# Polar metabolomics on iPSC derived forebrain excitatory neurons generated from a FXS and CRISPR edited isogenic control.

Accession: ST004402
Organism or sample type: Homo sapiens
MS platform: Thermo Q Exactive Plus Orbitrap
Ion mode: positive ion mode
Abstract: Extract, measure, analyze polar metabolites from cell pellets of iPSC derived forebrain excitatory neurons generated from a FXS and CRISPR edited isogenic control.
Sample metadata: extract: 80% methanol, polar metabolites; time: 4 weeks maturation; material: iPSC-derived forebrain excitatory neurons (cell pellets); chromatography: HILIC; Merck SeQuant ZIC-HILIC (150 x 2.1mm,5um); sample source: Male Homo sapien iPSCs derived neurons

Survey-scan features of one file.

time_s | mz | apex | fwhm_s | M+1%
303 | 123.067 | 9.3e4 | 130 | -
303 | 391.094 | 8.3e4 | 17 | -
303 | 249.159 | 7.6e4 | 20 | -
303 | 245.149 | 7.0e4 | 43 | -
303 | 786.599 | 6.5e4 | 22 | -
303 | 162.103 | 6.3e4 | 55 | -
303 | 763.603 | 6.2e4 | 19 | -
303 | 170.129 | 5.7e4 | 52 | -
303 | 422.141 | 4.7e4 | 14 | -
304 | 268.133 | 1.5e5 | 13 | -
304 | 203.139 | 1.4e5 | 17 | -
304 | 294.154 | 1.3e5 | 16 | -
304 | 229.155 | 1.2e5 | 17 | -
304 | 212.085 | 1.1e5 | 29 | -
304 | 169.072 | 1.0e5 | 58 | -
304 | 166.123 | 7.5e4 | 112 | -
304 | 584.172 | 7.3e4 | 14 | -
306 | 144.066 | 4.5e5 | 23 | -
306 | 105.066 | 8.9e4 | 25 | -
306 | 236.164 | 6.5e4 | 30 | -
306 | 177.077 | 6.3e4 | 29 | -
306 | 245.059 | 6.1e4 | 19 | -
306 | 220.097 | 5.8e4 | 67 | -
306 | 183.088 | 5.3e4 | 88 | -
306 | 388.342 | 4.7e4 | 13 | -
307 | 137.082 | 2.4e5 | 6 | -
307 | 122.097 | 1.6e5 | 88 | -
307 | 118.090 | 1.1e5 | 28 | -
307 | 232.154 | 7.8e4 | 10 | -
307 | 108.056 | 6.4e4 | 29 | -
307 | 157.988 | 6.0e4 | 32 | -
307 | 125.038 | 6.0e4 | 17 | -
307 | 416.373 | 5.9e4 | 28 | -
307 | 226.107 | 5.7e4 | 7 | -
307 | 325.191 | 5.3e4 | 16 | -
307 | 109.101 | 4.8e4 | 26 | -
307 | 104.037 | 4.4e4 | 27 | -
307 | 134.060 | 4.3e4 | 12 | -
307 | 281.201 | 4.0e4 | 9 | -
307 | 194.104 | 3.9e4 | 9 | -
308 | 175.098 | 1.4e5 | 174 | -
308 | 156.981 | 7.1e4 | 25 | -
308 | 113.082 | 6.5e4 | 29 | -
308 | 187.098 | 6.4e4 | 13 | -
308 | 178.097 | 6.3e4 | 33 | -
308 | 756.550 | 6.2e4 | 12 | -
308 | 253.121 | 5.9e4 | 13 | -
308 | 276.144 | 5.8e4 | 17 | -
308 | 423.182 | 4.3e4 | 12 | -
308 | 244.026 | 3.9e4 | 10 | -
310 | 330.059 | 4.5e5 | 17 | 14
310 | 139.098 | 1.7e5 | 19 | -
310 | 170.065 | 7.7e4 | 43 | -
310 | 187.144 | 5.7e4 | 20 | -
310 | 209.103 | 5.0e4 | 25 | -
310 | 192.088 | 4.8e4 | 25 | -
310 | 201.123 | 3.1e4 | 15 | -
311 | 158.986 | 6.2e4 | 29 | -
311 | 289.162 | 5.7e4 | 19 | -
313 | 250.043 | 9.0e4 | 20 | -
313 | 118.092 | 5.3e4 | 20 | -
313 | 152.107 | 4.8e4 | 25 | -
316 | 159.028 | 2.6e5 | 16 | -
316 | 234.185 | 7.6e4 | 28 | -
316 | 166.975 | 4.7e4 | 13 | -
317 | 110.097 | 6.9e4 | 13 | -
317 | 236.128 | 6.0e4 | 9 | -
317 | 160.076 | 5.9e4 | 13 | -
317 | 89.108 | 5.8e4 | 25 | -
317 | 335.157 | 4.9e4 | 15 | -
317 | 393.297 | 4.9e4 | 20 | -
317 | 168.102 | 4.7e4 | 20 | -
317 | 176.107 | 4.6e4 | 15 | -
317 | 164.930 | 4.4e4 | 20 | -
317 | 190.134 | 3.3e4 | 10 | -
319 | 169.097 | 9.2e4 | 93 | -
319 | 212.033 | 6.7e4 | 19 | -
319 | 215.077 | 3.5e4 | 17 | -
319 | 95.086 | 3.3e4 | 10 | -
319 | 137.059 | 2.8e4 | 9 | -
320 | 262.165 | 8.9e4 | 20 | -
320 | 140.107 | 4.9e4 | 26 | -
320 | 117.135 | 4.0e4 | 6 | -
320 | 164.107 | 3.9e4 | 16 | -
320 | 123.081 | 3.8e4 | 29 | -
322 | 118.136 | 4.9e4 | 13 | -
322 | 102.055 | 4.3e4 | 26 | -
323 | 171.092 | 7.8e4 | 19 | -
323 | 133.101 | 4.6e4 | 17 | -
323 | 133.079 | 3.8e4 | 13 | -
323 | 149.071 | 3.8e4 | 22 | -
323 | 303.123 | 3.0e4 | 10 | -
324 | 174.076 | 1.4e5 | 22 | -
324 | 124.041 | 5.3e4 | 7 | -
326 | 107.967 | 1.7e5 | 12 | -
326 | 176.066 | 1.2e5 | 13 | -
326 | 130.050 | 8.1e4 | 19 | -
326 | 217.154 | 6.3e4 | 15 | -
326 | 169.986 | 5.1e4 | 20 | -
326 | 209.092 | 4.7e4 | 12 | -
